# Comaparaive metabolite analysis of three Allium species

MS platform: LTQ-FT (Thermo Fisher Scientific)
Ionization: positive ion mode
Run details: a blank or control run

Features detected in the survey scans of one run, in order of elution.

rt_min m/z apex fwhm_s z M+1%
36.16 539.603 1.8e4 16 - -
36.16 612.166 1.3e4 27 - -
36.16 315.081 8.0e3 11 - -
36.19 235.177 2.3e4 50 - -
36.19 555.174 1.8e4 38 - -
36.22 241.075 5.1e4 5 - -
36.22 315.089 2.9e4 71 - -
36.22 1495.667 1.7e4 27 - -
36.25 480.157 4.4e4 55 - -
36.25 563.055 1.4e4 16 - -
36.25 406.138 1.3e4 25 - -
36.28 541.281 2.6e4 42 - -
36.28 380.041 1.0e4 25 - -
36.31 142.097 2.6e4 16 - -
36.34 554.175 3.5e4 49 - -
36.34 702.212 1.0e4 9 - -
36.34 463.136 1.0e4 16 - -
36.37 610.294 3.1e4 21 - -
36.37 378.043 1.4e4 55 - -
36.37 483.050 1.4e4 12 - -
36.37 512.273 1.4e4 11 - -
36.37 389.105 1.2e4 23 - -
36.40 1120.728 2.0e4 14 - -
36.40 317.095 1.7e4 39 - -
36.40 470.357 1.6e4 12 - -
36.40 609.241 1.3e4 32 - -
36.43 1132.739 1.8e4 20 - -
36.43 578.813 1.3e4 9 - -
36.46 558.920 2.7e4 10 - -
36.46 349.130 1.2e4 10 - -
36.48 465.127 2.4e4 21 - -
36.48 264.090 2.0e4 32 - -
36.51 818.412 1.8e4 32 - -
36.51 481.156 1.6e4 14 - -
36.56 464.134 2.3e4 15 - -
36.59 861.314 3.3e4 18 - -
36.59 811.435 2.2e4 47 - -
36.59 389.117 2.0e4 11 - -
36.62 394.037 5.3e4 16 - -
36.65 378.025 2.6e4 58 - -
36.67 857.165 4.5e4 11 - -
36.70 308.000 2.7e4 15 - -
36.70 253.202 1.9e4 8 - -
36.73 280.248 3.2e4 8 - -
36.84 541.280 2.8e4 20 - -
36.84 811.436 2.0e4 8 - -
36.86 271.188 2.5e4 15 - -
36.89 349.131 3.6e4 19 - -
36.89 142.097 2.3e4 34 - -
36.92 1495.677 2.1e4 19 - -
36.98 469.353 3.4e4 15 - -
36.98 297.082 2.6e4 22 - -
37.00 558.585 3.9e4 95 3 75
37.00 381.035 3.9e4 41 - -
37.00 294.264 2.8e4 17 - -
37.00 376.032 2.2e4 32 - -
37.03 236.184 5.1e4 9 - -
37.03 610.294 4.0e4 248 - -
37.03 578.310 3.5e4 19 - -
37.06 559.253 2.2e4 12 - -
37.06 359.747 1.8e4 10 - -
37.06 538.148 1.3e4 7 - -
37.06 224.186 1.1e4 16 - -
37.06 315.081 8.1e3 20 - -
37.09 539.617 1.8e4 7 - -
37.09 309.997 1.8e4 14 - -
37.12 555.174 1.6e4 35 - -
37.15 818.411 1.8e4 27 - -
37.18 241.075 2.4e4 7 - -
37.21 315.089 3.1e4 53 - -
37.21 338.109 2.1e4 18 - -
37.21 612.288 1.8e4 9 - -
37.24 609.241 1.8e4 30 - -
37.27 376.042 4.4e4 15 - -
37.27 264.090 2.0e4 32 - -
37.27 380.036 1.6e4 30 - -
37.27 757.108 1.5e4 24 - -
37.31 540.938 1.1e4 12 - -
37.31 316.085 1.1e4 61 - -
37.34 389.116 2.6e4 29 - -
37.34 376.032 2.3e4 47 - -
37.34 538.147 1.8e4 27 - -
37.34 380.022 1.5e4 23 - -
37.34 304.634 9.3e3 21 - -
37.34 1118.762 7.6e3 14 - -
37.37 215.848 1.9e4 23 - -
37.37 556.172 1.9e4 28 - -
37.37 610.261 1.7e4 11 - -
37.37 667.174 1.1e4 35 - -
37.37 236.164 1.0e4 31 - -
37.40 389.106 1.9e4 33 - -
37.40 269.810 1.9e4 39 - -
37.40 315.102 1.2e4 19 - -
37.40 628.207 1.1e4 19 - -
37.40 343.266 8.1e3 14 - -
37.43 142.097 2.2e4 37 - -
37.43 227.983 1.9e4 45 - -
37.50 612.166 1.6e4 18 - -
37.53 482.154 1.4e4 12 - -
37.53 359.742 1.4e4 14 - -
37.53 818.912 1.3e4 12 - -
37.60 318.089 1.9e4 46 - -
37.60 406.138 1.6e4 55 - -
37.60 236.164 1.4e4 22 - -
37.60 380.026 1.2e4 40 - -
37.63 378.029 1.8e4 85 - -
37.63 391.284 1.4e4 34 - -
37.66 315.088 2.9e4 16 - -
37.66 463.137 1.6e4 60 - -
37.66 317.098 9.5e3 20 - -
37.70 317.095 1.6e4 30 - -
37.70 578.812 1.5e4 36 - -
37.73 253.086 3.9e4 47 - -
37.73 309.998 2.4e4 48 - -
37.73 269.811 1.6e4 75 - -
37.73 483.049 1.6e4 29 - -
37.73 628.180 8.8e3 16 - -
37.76 409.031 3.1e4 81 - -
37.76 249.207 2.8e4 10 - -
37.80 389.116 2.5e4 28 - -
37.83 379.043 9.4e3 40 - -
37.86 608.069 1.6e4 18 - -
37.86 410.031 8.8e3 14 - -
37.90 818.412 1.6e4 65 - -
37.93 315.088 3.3e4 14 - -
37.93 338.109 1.6e4 90 - -
37.96 463.121 7.9e3 16 - -
37.99 343.266 1.7e4 16 - -
37.99 811.453 1.4e4 99 - -
38.03 539.622 2.1e4 49 - -
38.06 309.998 2.1e4 57 - -
38.06 539.613 1.9e4 49 - -
38.09 609.240 1.6e4 45 - -
38.13 376.048 1.4e4 18 - -
38.13 318.093 1.3e4 24 - -
38.13 199.988 1.0e4 32 - -
38.16 469.353 5.1e4 111 - -
38.16 227.983 2.1e4 36 - -
38.16 380.036 2.1e4 34 - -
38.16 482.154 1.6e4 22 - -
38.16 818.915 1.3e4 16 - -
38.16 480.164 9.4e3 8 - -
38.19 266.233 3.9e4 44 - -
38.19 280.248 1.4e4 16 - -
38.19 810.467 1.3e4 12 - -
38.22 282.101 1.0e4 28 - -
38.22 317.085 9.3e3 47 - -
38.26 568.191 1.4e4 18 - -
38.29 558.920 3.9e4 55 - -
38.29 359.748 2.0e4 50 - -
38.29 481.156 1.7e4 91 - -
38.29 235.174 9.5e3 38 - -
38.32 483.050 1.5e4 38 - -
38.36 316.099 7.9e3 12 - -
38.39 376.042 4.7e4 6 - -
38.39 810.933 4.5e4 148 - -
38.39 463.136 1.7e4 28 - -
38.39 414.010 1.7e4 109 - -
38.42 539.146 2.4e4 14 - -
38.42 389.101 1.5e4 67 - -
38.42 316.086 8.7e3 44 - -
38.46 142.097 2.2e4 32 - -
38.49 610.260 1.5e4 30 - -
38.56 1119.726 4.5e4 478 - -
38.56 266.232 3.3e4 34 - -
38.56 612.289 1.1e4 59 - -
38.59 667.176 1.6e4 30 - -
38.59 555.181 1.5e4 20 - -
38.59 685.186 8.9e3 24 - -
38.62 539.611 1.9e4 18 - -
38.62 539.626 1.8e4 18 - -
38.65 1495.669 1.8e4 22 - -
38.65 389.120 1.5e4 14 - -
38.69 558.898 9.3e3 14 - -
38.72 483.049 1.5e4 22 - -
38.75 249.206 3.6e4 40 - -
38.75 538.148 2.4e4 55 - -
38.75 241.074 2.2e4 30 - -
38.75 539.146 2.0e4 20 - -
38.75 810.845 1.4e4 111 - -
38.79 269.812 1.8e4 34 - -
38.89 378.028 1.4e4 14 - -
38.92 810.450 2.7e4 419 - -
38.92 198.185 1.9e4 22 - -
38.92 463.139 1.5e4 52 - -
38.92 463.115 1.1e4 30 - -
38.95 343.266 1.9e4 34 - -
38.95 389.105 1.8e4 32 - -
38.95 269.811 1.8e4 111 - -
38.95 345.282 1.5e4 65 - -
39.02 236.164 1.5e4 51 - -
39.05 812.417 2.1e4 44 - -
39.08 378.028 1.7e4 35 - -
39.08 512.272 1.7e4 97 - -
39.08 315.081 1.1e4 22 - -
39.12 540.604 2.8e4 28 - -
39.12 559.253 1.5e4 20 - -
39.15 215.850 1.6e4 28 - -
39.18 315.089 4.2e4 87 - -
39.18 541.281 3.9e4 101 - -
39.18 409.031 3.1e4 36 - -
39.18 683.089 1.5e4 99 - -
39.18 317.095 1.4e4 38 - -
39.22 376.032 2.6e4 49 - -
39.22 818.914 1.7e4 40 - -
39.25 463.122 1.6e4 16 - -
39.25 757.108 1.6e4 36 - -
39.25 316.088 1.4e4 56 - -
39.28 318.089 2.0e4 16 - -
39.28 410.031 1.1e4 8 - -
39.32 308.000 3.1e4 65 - -
39.32 266.232 3.0e4 33 - -
39.32 415.018 2.9e4 179 - -
39.32 382.029 2.4e4 93 - -
39.32 1118.689 1.2e4 20 - -
39.32 317.085 1.1e4 10 - -
39.35 609.240 1.7e4 51 - -
39.35 463.115 1.2e4 14 - -
39.38 466.127 1.0e4 24 - -
39.41 359.750 2.3e4 73 - -
39.41 1101.662 1.5e4 25 - -
39.48 465.127 5.0e4 88 - -
39.48 464.135 3.1e4 18 - -
39.48 142.097 1.9e4 71 - -
39.48 811.452 1.2e4 39 - -
39.48 810.467 1.2e4 16 - -
39.48 380.042 1.1e4 39 - -
39.51 1120.729 2.0e4 46 - -
39.51 539.622 2.0e4 18 - -
39.51 317.098 1.6e4 46 - -
39.58 489.036 4.1e4 198 - -
39.58 625.276 1.8e4 17 - -
39.61 810.844 1.7e4 19 - -
39.61 541.272 1.2e4 27 - -
39.61 684.086 1.0e4 11 - -
39.64 330.336 4.8e4 9 - -
39.64 318.093 1.3e4 25 - -
39.67 315.089 4.2e4 27 - -
39.70 539.615 2.2e4 67 - -
39.70 1125.684 1.6e4 13 - -
39.70 482.154 1.6e4 45 - -
39.73 317.085 8.2e3 17 - -
39.77 345.282 1.5e4 25 - -
39.80 381.035 4.3e4 169 - -
39.80 810.934 3.8e4 25 - -
39.80 266.233 3.2e4 46 - -
39.80 379.042 9.1e3 25 - -
39.83 568.192 1.8e4 36 - -
39.86 818.413 1.9e4 61 - -
39.86 539.624 1.7e4 31 - -
39.86 537.159 1.2e4 40 - -
39.89 264.090 2.7e4 23 - -
39.93 609.240 1.5e4 18 - -
39.96 297.082 4.0e4 105 - -
39.96 463.142 1.2e4 29 - -
39.96 236.164 1.0e4 19 - -
40.02 512.273 1.6e4 33 - -
40.02 223.064 1.3e4 16 - -
40.02 641.271 1.0e4 12 - -
40.06 215.850 1.7e4 17 - -
40.06 578.813 1.6e4 25 - -
40.06 610.257 1.2e4 15 - -
40.09 376.042 4.9e4 21 - -
40.09 315.089 4.5e4 33 - -
40.09 249.206 3.6e4 25 - -
40.09 309.998 3.2e4 33 - -
40.09 264.090 2.1e4 11 - -
40.09 591.069 1.8e4 12 - -
40.09 376.021 7.3e3 9 - -
40.12 563.056 2.0e4 31 - -
40.15 419.191 1.6e4 13 - -
40.15 609.228 8.3e3 11 - -
40.18 382.029 2.4e4 42 - -
40.21 389.101 1.7e4 27 - -
40.25 613.165 2.5e4 44 - -
40.28 578.311 2.4e4 15 - -
40.28 481.157 2.4e4 66 - -
40.28 359.748 2.3e4 84 - -
40.28 236.178 1.1e4 13 - -
40.31 463.137 2.2e4 52 - -
40.31 463.116 1.6e4 51 - -
40.31 315.081 1.4e4 39 - -
40.31 568.192 1.3e4 15 - -
40.31 280.248 1.0e4 15 - -
40.34 378.029 1.9e4 54 - -
40.34 1125.686 1.2e4 19 - -
40.34 236.164 1.2e4 13 - -
40.34 345.282 1.1e4 15 - -
40.34 379.043 1.0e4 17 - -
40.37 489.037 3.6e4 77 - -
40.37 578.813 1.2e4 18 - -
40.37 465.134 1.1e4 13 - -
40.41 297.082 3.8e4 17 - -
40.41 703.213 1.5e4 16 - -
40.41 241.074 1.4e4 14 - -
40.41 317.085 1.1e4 27 - -
40.44 810.375 4.3e4 67 1 36
40.44 269.809 2.1e4 23 - -
40.44 316.088 1.4e4 40 - -
40.44 376.022 8.8e3 21 - -
40.47 380.041 1.0e4 12 - -
40.47 469.344 8.9e3 15 - -
40.50 541.281 2.9e4 23 - -
40.50 142.097 1.1e4 14 - -
40.54 409.031 3.5e4 191 - -
40.54 558.920 2.9e4 31 - -
40.54 227.983 1.3e4 49 - -
40.54 236.186 1.0e4 49 - -
40.57 382.029 2.5e4 86 - -
40.57 537.158 1.4e4 25 - -
40.60 266.233 2.5e4 23 - -
40.60 811.375 1.7e4 21 - -
40.60 1102.667 1.5e4 36 - -
40.60 469.361 7.9e3 17 - -
40.63 359.751 1.7e4 17 - -
40.63 359.742 1.5e4 28 - -
40.63 198.185 1.4e4 17 - -
40.63 538.156 1.1e4 13 - -
40.63 758.105 9.3e3 36 - -
40.66 464.135 3.2e4 19 - -
40.66 811.454 1.1e4 77 - -
40.66 1101.732 8.1e3 9 - -
40.72 380.036 2.0e4 43 - -
40.72 142.097 1.3e4 13 - -
40.72 406.138 1.2e4 24 - -
40.72 380.022 1.1e4 87 - -
40.75 810.378 4.0e4 53 - -
40.75 555.175 3.2e4 72 - -
40.75 269.811 1.9e4 73 - -
40.75 253.086 1.6e4 56 - -
40.79 563.056 2.9e4 31 - -
40.79 541.281 2.9e4 76 - -
40.79 376.032 2.8e4 102 - -
40.79 378.029 1.9e4 49 - -
40.79 612.289 1.4e4 26 - -
40.79 810.470 9.2e3 16 - -
40.82 315.100 3.0e4 13 - -
40.82 338.109 2.7e4 95 - -
40.85 376.042 4.7e4 13 - -
40.85 280.248 1.7e4 24 - -
40.85 1125.687 1.6e4 13 - -
40.85 399.045 1.3e4 39 - -
40.85 380.042 1.0e4 30 - -
40.85 376.052 7.0e3 9 - -
40.88 463.137 2.7e4 15 - -
40.88 1120.730 1.6e4 49 - -
40.88 555.183 1.2e4 79 - -
40.91 537.140 1.7e4 9 - -
40.91 380.025 1.4e4 56 - -
40.94 391.284 1.1e4 18 - -
40.94 682.078 1.0e4 22 - -
40.97 266.233 2.7e4 92 - -
41.00 315.089 4.6e4 43 - -
41.00 235.197 6.9e3 15 - -
41.03 466.127 2.2e4 32 - -
41.03 540.603 1.9e4 34 - -
41.03 538.156 1.2e4 21 - -
41.10 406.138 1.2e4 13 - -
41.13 470.357 2.3e4 19 - -
41.13 818.914 1.6e4 30 - -
41.13 628.222 1.3e4 9 - -
41.16 142.097 1.4e4 28 - -
41.16 392.108 1.3e4 68 - -
41.16 414.010 1.3e4 9 - -
41.22 249.206 2.9e4 15 - -
41.22 610.255 8.5e3 23 - -
41.25 317.095 2.0e4 56 - -
41.25 609.241 1.7e4 11 - -
41.25 625.276 1.5e4 39 - -
41.25 390.105 1.2e4 19 - -
41.25 810.467 1.1e4 13 - -
41.28 810.379 4.0e4 183 - -
41.28 415.018 1.9e4 28 - -
41.28 703.212 1.8e4 45 - -
41.28 224.009 7.0e3 26 - -
41.32 269.813 2.2e4 15 - -
41.32 1102.665 1.3e4 15 - -
41.35 812.408 1.3e4 19 - -
41.38 470.357 1.7e4 19 - -
41.38 612.290 1.5e4 15 - -
41.38 198.185 1.4e4 13 - -
41.41 812.420 3.0e4 49 - -
41.41 539.612 2.4e4 21 - -
41.41 142.097 2.1e4 30 - -
41.44 223.015 1.7e4 17 - -
41.44 414.009 9.9e3 17 - -
41.47 610.294 3.6e4 49 - -
41.50 1120.730 1.9e4 43 - -
41.50 315.081 1.3e4 64 - -
41.50 520.138 1.2e4 19 - -
41.53 463.137 2.5e4 21 - -
41.53 215.850 1.7e4 19 - -
41.53 223.064 1.2e4 9 - -
41.56 376.032 2.9e4 26 - -
41.56 539.621 2.3e4 127 - -
41.56 830.128 1.6e4 17 - -
41.60 318.089 2.4e4 79 - -
41.60 811.378 1.8e4 58 - -
41.60 316.088 1.6e4 75 - -
41.63 359.745 2.1e4 52 - -
